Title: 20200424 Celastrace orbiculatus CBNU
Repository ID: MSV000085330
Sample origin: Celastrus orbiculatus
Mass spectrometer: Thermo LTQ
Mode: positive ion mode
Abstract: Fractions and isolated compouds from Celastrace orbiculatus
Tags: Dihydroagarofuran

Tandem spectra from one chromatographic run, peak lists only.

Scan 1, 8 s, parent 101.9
> 70 %:
90.3	81.4
10–30 %:
99.2

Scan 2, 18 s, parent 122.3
> 70 %:
101.9
10–30 %:
110.7	101.3
≤ 10 %:
109.7	104.9	80.9	78.8

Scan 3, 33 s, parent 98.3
> 70 %:
89.4	98.3
10–30 %:
88.8

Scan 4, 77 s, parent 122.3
> 70 %:
101.9
10–30 %:
110.1	110.8	80.8	101.0
≤ 10 %:
104.9	103.8	78.9

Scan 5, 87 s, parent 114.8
> 70 %:
96.9
10–30 %:
93.5	102.2	95.9	103.2	72.9	68.8	94.4
≤ 10 %:
82.8	86.8	72.2	85.9	56.9

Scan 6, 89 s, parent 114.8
> 70 %:
96.8
10–30 %:
102.5	94.4	93.5
≤ 10 %:
82.9	86.9	68.9	72.9	73.9	103.3	95.8	54.8	87.9	85.8	70.8

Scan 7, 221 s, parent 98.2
> 70 %:
98.2	89.4
10–30 %:
88.8

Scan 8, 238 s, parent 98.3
> 70 %:
98.2	89.4
10–30 %:
88.8

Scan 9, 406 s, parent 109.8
> 70 %:
98.4	89.3
10–30 %:
97.7

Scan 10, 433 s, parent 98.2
> 70 %:
89.2	98.4

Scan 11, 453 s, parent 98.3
> 70 %:
98.2	89.4
10–30 %:
88.8

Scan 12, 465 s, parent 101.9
> 70 %:
90.3	81.3
10–30 %:
99.2
≤ 10 %:
101.9

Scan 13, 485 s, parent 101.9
> 70 %:
90.3	81.4
10–30 %:
99.2

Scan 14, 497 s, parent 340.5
> 70 %:
276.9	331.5
30–70 %:
210.1
10–30 %:
227.1	228.1
≤ 10 %:
209.1	277.7	332.3	211.1	326.5	267.7

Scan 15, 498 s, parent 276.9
> 70 %:
227.2
30–70 %:
210.1
≤ 10 %:
211.2	213.3	267.7	268.3	228.3	146.9

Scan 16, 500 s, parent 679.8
> 70 %:
661.6
30–70 %:
662.6
10–30 %:
435.4
≤ 10 %:
436.4	336.3	453.5	209.0	643.7	452.4	562.5	226.2

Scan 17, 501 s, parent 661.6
> 70 %:
643.6	452.5
30–70 %:
562.5	436.4	326.4
10–30 %:
336.3	435.5	453.5	644.7	337.3	561.5
≤ 10 %:
563.6	210.2	309.3	209.1	437.5	535.7	544.6	552.8	327.3	417.5	226.2

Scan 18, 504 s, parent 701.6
> 70 %:
701.7
10–30 %:
683.6
≤ 10 %:
684.7	657.7	457.4	591.6	658.8	592.6	493.6

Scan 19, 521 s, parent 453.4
> 70 %:
444.6
10–30 %:
390.1
≤ 10 %:
340.4	337.3	210.2	435.5	276.9	227.1	445.5	380.8

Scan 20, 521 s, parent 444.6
> 70 %:
435.6
10–30 %:
394.8	381.1	331.5	336.3	226.2
≤ 10 %:
210.1	337.3	395.5	209.3	436.5	326.4	340.0	227.2	389.8	228.2	182.0

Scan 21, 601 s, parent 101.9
> 70 %:
90.3	81.4
10–30 %:
99.1
≤ 10 %:
101.9

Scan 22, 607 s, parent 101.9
> 70 %:
90.3	81.4
10–30 %:
99.1
≤ 10 %:
101.9

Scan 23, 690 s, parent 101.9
> 70 %:
90.3	81.4
10–30 %:
99.1
≤ 10 %:
101.9

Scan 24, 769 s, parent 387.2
> 70 %:
281.2
30–70 %:
263.1
10–30 %:
265.1	126.9	369.2	233.0	118.9	245.1	144.9
≤ 10 %:
203.2	137.0	215.0	223.1	185.0

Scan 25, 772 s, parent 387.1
> 70 %:
281.1
30–70 %:
263.1	265.2
10–30 %:
369.3	126.9	233.0	245.0	118.9	144.9
≤ 10 %:
203.0	137.0	223.1

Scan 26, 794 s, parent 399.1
> 70 %:
321.2
30–70 %:
381.1	311.1
10–30 %:
233.0	293.0
≤ 10 %:
175.1	251.2	215.2	363.3	366.4	255.1

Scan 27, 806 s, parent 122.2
> 70 %:
101.9
10–30 %:
80.8	110.8
≤ 10 %:
110.1	104.9	78.9	93.9

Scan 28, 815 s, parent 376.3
> 70 %:
302.2	293.2
30–70 %:
358.4
10–30 %:
209.1	292.3
≤ 10 %:
275.2	210.1	219.1

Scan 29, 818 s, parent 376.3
> 70 %:
302.2	293.3
30–70 %:
358.4
10–30 %:
209.0	292.2
≤ 10 %:
275.2	210.1	219.1

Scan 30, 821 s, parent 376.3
> 70 %:
302.2	293.2
30–70 %:
358.3
10–30 %:
209.1	292.3
≤ 10 %:
275.2	210.1	219.2

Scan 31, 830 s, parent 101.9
> 70 %:
90.3	81.4
10–30 %:
99.2
≤ 10 %:
101.9

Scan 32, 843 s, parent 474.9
> 70 %:
457.4	411.3
30–70 %:
353.3	417.4	439.3	415.5
10–30 %:
233.1	456.4	373.2	175.1	251.1	429.4	335.1	414.8	412.1	246.7	443.4	397.4	401.6	293.2	425.6	173.1

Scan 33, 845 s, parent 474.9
> 70 %:
457.4
30–70 %:
411.1	353.3	415.3
10–30 %:
233.1	439.4	456.3	447.2	443.3	417.5	429.2	434.3	352.7	275.1	412.1	433.7	395.3
≤ 10 %:
363.3	293.2	396.7	399.7	355.4

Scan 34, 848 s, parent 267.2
> 70 %:
118.9	249.1
10–30 %:
130.9	112.9	137.0
≤ 10 %:
94.9	231.2	191.0

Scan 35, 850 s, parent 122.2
> 70 %:
101.9
30–70 %:
80.8
10–30 %:
78.8	104.9
≤ 10 %:
109.9	100.9	110.7	93.9	106.8

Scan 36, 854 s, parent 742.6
> 70 %:
675.5	657.5
10–30 %:
449.3	639.5
≤ 10 %:
461.3	689.5	621.6	707.6	349.3

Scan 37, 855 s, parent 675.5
> 70 %:
657.6
30–70 %:
639.5
10–30 %:
621.6	461.3
≤ 10 %:
449.4	515.5	405.4	265.2	431.4	387.4	447.5

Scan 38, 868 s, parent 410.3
> 70 %:
336.3
30–70 %:
327.2
10–30 %:
326.2	392.3	243.1
≤ 10 %:
374.4	309.2	253.1

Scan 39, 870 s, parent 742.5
> 70 %:
675.5	657.5
10–30 %:
449.4	639.6
≤ 10 %:
461.5	707.3	689.4	621.5

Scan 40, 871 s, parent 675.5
> 70 %:
657.6
30–70 %:
639.6
10–30 %:
621.6	449.5
≤ 10 %:
461.5	265.2	405.4	515.3	603.6	487.6	513.5	497.5

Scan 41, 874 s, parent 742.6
> 70 %:
675.5	657.5
10–30 %:
449.3	639.5
≤ 10 %:
461.4	689.4	707.5

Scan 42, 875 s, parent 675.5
> 70 %:
657.6
30–70 %:
639.5
10–30 %:
621.5	449.4	461.4
≤ 10 %:
515.5	405.3	349.4	265.3	387.3	497.5	603.6

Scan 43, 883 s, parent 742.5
> 70 %:
675.5	657.5
10–30 %:
449.4	639.6
≤ 10 %:
461.4	689.5	707.4	407.4	621.6

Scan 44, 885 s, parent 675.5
> 70 %:
657.5
10–30 %:
639.5	449.4	621.6
≤ 10 %:
461.4	515.5	405.2	265.3	603.5	331.4

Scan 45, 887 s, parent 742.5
> 70 %:
675.5	657.5
10–30 %:
449.3	639.5
≤ 10 %:
461.5	689.5	707.5	621.7

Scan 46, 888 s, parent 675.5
> 70 %:
657.5
10–30 %:
639.5	449.4	621.6	461.5
≤ 10 %:
515.5	405.3	265.2	603.6	497.5	513.4

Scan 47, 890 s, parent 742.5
> 70 %:
675.5	657.5
10–30 %:
449.4	639.6
≤ 10 %:
461.4	689.5	349.3	407.3

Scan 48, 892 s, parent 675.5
> 70 %:
657.6
10–30 %:
639.5	621.5
≤ 10 %:
449.4	461.5	515.5	405.4	265.3	497.4	603.6

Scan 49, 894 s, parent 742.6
> 70 %:
675.5	657.6
10–30 %:
449.3	639.6
≤ 10 %:
461.4	689.6	707.5	407.4	621.5

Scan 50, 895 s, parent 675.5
> 70 %:
657.6
10–30 %:
639.5	449.4	621.5
≤ 10 %:
461.5	405.3	265.2	515.5	603.6	513.4	331.3

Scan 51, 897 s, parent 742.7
> 70 %:
675.5	657.5
10–30 %:
449.4	639.5
≤ 10 %:
461.5	689.6	707.5	621.6

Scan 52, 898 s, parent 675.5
> 70 %:
657.5
10–30 %:
639.5	621.6	461.4
≤ 10 %:
449.4	515.4	405.3	265.3	603.7	349.3	513.4	331.3	321.2	487.5	387.3

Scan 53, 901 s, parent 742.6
> 70 %:
675.5
30–70 %:
657.6
10–30 %:
449.3	639.5
≤ 10 %:
461.4	689.6	707.3	621.4

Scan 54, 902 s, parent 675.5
> 70 %:
657.5
10–30 %:
639.5	621.6	449.4
≤ 10 %:
515.4	461.5	405.4	265.2	603.5	479.4	387.3

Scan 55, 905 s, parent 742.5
> 70 %:
675.5	657.5
10–30 %:
449.4	639.5
≤ 10 %:
461.4	707.3	689.4	621.5	407.4

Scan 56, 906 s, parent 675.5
> 70 %:
657.6
30–70 %:
639.6
10–30 %:
621.6	449.3
≤ 10 %:
461.4	515.5	405.4	265.2	603.6	487.4	497.5	531.4	387.4	349.3	513.4

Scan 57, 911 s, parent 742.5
> 70 %:
675.5	657.5
10–30 %:
449.3	639.5
≤ 10 %:
461.4	707.3	689.5	621.6	349.3

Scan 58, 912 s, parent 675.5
> 70 %:
657.6
30–70 %:
639.5
10–30 %:
449.4	621.6
≤ 10 %:
515.5	461.3	405.3	265.1	387.4	513.5	603.6	497.6

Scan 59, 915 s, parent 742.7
> 70 %:
675.5	657.5
10–30 %:
449.3	639.4
≤ 10 %:
461.4	689.4	621.6	707.4	531.4

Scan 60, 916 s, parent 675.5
> 70 %:
657.6
10–30 %:
639.5	621.6	449.4
≤ 10 %:
515.4	461.4	265.2	405.3	603.6	349.3	497.5	431.3	513.5	387.2

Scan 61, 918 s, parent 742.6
> 70 %:
675.6
30–70 %:
657.5
10–30 %:
449.3	639.5
≤ 10 %:
461.5	689.5	707.4	621.7	407.4

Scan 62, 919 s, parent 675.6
> 70 %:
657.6
30–70 %:
639.5
10–30 %:
449.4	621.6
≤ 10 %:
461.4	515.5	265.2	405.4	497.4	513.5	331.2	349.3	431.4	387.2

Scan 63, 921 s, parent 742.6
> 70 %:
675.5
30–70 %:
657.5
10–30 %:
449.4
≤ 10 %:
639.6	461.3	689.6	707.4	621.5	349.3
